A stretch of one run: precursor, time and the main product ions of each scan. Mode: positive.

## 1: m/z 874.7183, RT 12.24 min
263.2370=31
573.4891=21
575.5048=991
576.5081=85
577.5195=875
600.5074=42
601.5203=999
603.5343=113
839.7490=22
857.7589=164
872.0114=30

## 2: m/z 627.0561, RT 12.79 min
217.0173=157
238.9997=999
348.8744=21
393.0364=379
433.0287=706
450.9783=58
540.8887=20
609.0477=425
627.0576=159

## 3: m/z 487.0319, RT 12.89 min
146.8732=55
148.8907=56
232.9835=258
324.9091=200
427.0117=999
445.0270=74
487.0341=216

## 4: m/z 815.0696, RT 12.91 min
324.9066=39
340.9013=22
427.0115=512
445.0222=44
603.0300=999
621.0408=955
797.0594=657
815.0690=436

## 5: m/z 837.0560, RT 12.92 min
324.9067=37
393.0362=192
427.0184=24
448.9935=686
467.0085=20
624.9805=27
626.9875=87
643.0240=501
792.8840=53
819.0394=999
820.8774=27
831.7404=27
837.0522=249

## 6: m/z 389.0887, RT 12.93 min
116.9688=319
134.9789=59
152.9890=31
195.0366=999
329.0078=20
371.0552=167

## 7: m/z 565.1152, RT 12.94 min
116.9686=32
195.0361=263
268.9498=33
310.9974=59
329.0075=163
353.0444=30
371.0551=999

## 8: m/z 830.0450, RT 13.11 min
441.9879=229
515.9033=25
618.0059=999
636.0175=103
812.0358=441
830.0488=37

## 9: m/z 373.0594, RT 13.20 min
59.0622=137
98.9745=30
116.9682=418
116.9793=64
117.9800=65
195.0350=581
195.0478=83
196.0350=999
197.0402=543
214.9550=436
234.8909=319
270.9506=294
271.9385=490
289.1342=202
295.0200=153
312.9659=105
312.9996=263
331.0149=487
331.9028=217
331.9889=163
354.9429=224
355.0539=168
355.2007=112
356.1078=281
357.0801=112

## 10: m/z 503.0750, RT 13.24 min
59.0635=177
116.9675=225
134.9788=38
195.0360=999
253.0886=180
309.0406=300
418.0092=28
445.0198=49
476.0598=150
503.0692=507

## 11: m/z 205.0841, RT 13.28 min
124.0835=88
127.9576=134
145.0077=999
163.0238=177
169.9723=77
170.0903=116
188.0916=81

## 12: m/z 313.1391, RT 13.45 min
65.0394=23
91.0554=793
118.0864=235
119.0900=251
121.0285=39
149.0239=999
205.0861=247
212.1254=22
239.0713=45
272.0811=25
313.1436=252

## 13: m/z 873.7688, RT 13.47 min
163.1530=7
318.2438=6
573.4838=13
574.4857=44
575.5056=139
576.4803=13
576.5120=190
576.5490=6
578.5164=17
590.5345=17
599.5000=97
600.5096=196
601.5159=22
601.5285=24
602.5266=26
602.5371=13
621.7905=13
625.9728=13
763.7716=15
769.7146=49
793.6254=10
811.7701=30
813.4347=18
813.4608=23
813.6857=5
833.4423=10
842.4235=5
855.6668=31
856.7505=98
864.7231=16
873.7753=999

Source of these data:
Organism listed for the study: Homo sapiens/Rattus norvegicus
Method: QTOF positive mode
Project: Metabolomics Workbench ST000661 - GNPS - CHOICE clinical weight loss study
Tags: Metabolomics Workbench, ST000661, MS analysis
